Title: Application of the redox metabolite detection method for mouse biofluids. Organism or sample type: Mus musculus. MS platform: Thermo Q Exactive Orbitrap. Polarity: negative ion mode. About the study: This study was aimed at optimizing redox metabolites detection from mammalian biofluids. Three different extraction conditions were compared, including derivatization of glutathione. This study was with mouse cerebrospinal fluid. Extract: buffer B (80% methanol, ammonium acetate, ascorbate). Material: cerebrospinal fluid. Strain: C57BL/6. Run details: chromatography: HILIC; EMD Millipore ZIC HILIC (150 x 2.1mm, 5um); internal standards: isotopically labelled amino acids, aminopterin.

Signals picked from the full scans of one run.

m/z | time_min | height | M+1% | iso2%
128.036 | 9.25 | 4.3e5 | - | -
167.044 | 9.27 | 8.3e5 | - | -
127.052 | 9.27 | 6.5e5 | 5 | -
313.114 | 9.30 | 6.3e5 | - | -
279.054 | 9.34 | 1.7e6 | 9 | 2
278.058 | 9.34 | 4.2e5 | - | -
135.030 | 9.35 | 5.4e6 | - | -
207.037 | 9.35 | 2.5e5 | - | -
147.030 | 9.37 | 2.1e5 | - | -
94.981 | 9.40 | 2.6e6 | - | -
135.971 | 9.40 | 1.0e6 | - | -
143.108 | 9.40 | 5.7e5 | - | -
89.025 | 9.40 | 4.9e5 | - | -
76.970 | 9.40 | 2.6e5 | - | -
279.054 | 9.45 | 1.5e6 | - | -
278.058 | 9.45 | 3.8e5 | - | -
199.026 | 9.47 | 5.2e5 | 9 | -
157.124 | 9.50 | 5.4e5 | - | -
89.025 | 9.50 | 5.0e5 | - | -
94.981 | 9.52 | 2.7e6 | - | -
100.986 | 9.52 | 2.4e5 | - | -
172.959 | 9.55 | 5.7e5 | - | -
154.948 | 9.55 | 2.0e5 | - | -
152.060 | 9.57 | 2.7e5 | - | -
174.042 | 9.60 | 4.5e5 | - | -
129.020 | 9.60 | 2.0e5 | - | -
199.026 | 9.62 | 4.8e5 | - | -
104.036 | 9.62 | 2.9e5 | - | -
173.010 | 9.62 | 2.0e5 | - | -
175.027 | 9.65 | 7.4e5 | - | -
279.056 | 9.65 | 6.1e5 | 8 | 2
89.025 | 9.67 | 4.4e5 | - | -
152.061 | 9.70 | 5.5e5 | - | -
94.981 | 9.75 | 2.6e6 | - | -
91.023 | 9.75 | 8.1e5 | - | -
143.108 | 9.75 | 6.1e5 | - | -
100.986 | 9.75 | 2.3e5 | - | -
129.020 | 9.78 | 2.3e5 | - | -
135.971 | 9.80 | 9.0e5 | - | -
279.053 | 9.80 | 2.7e5 | - | -
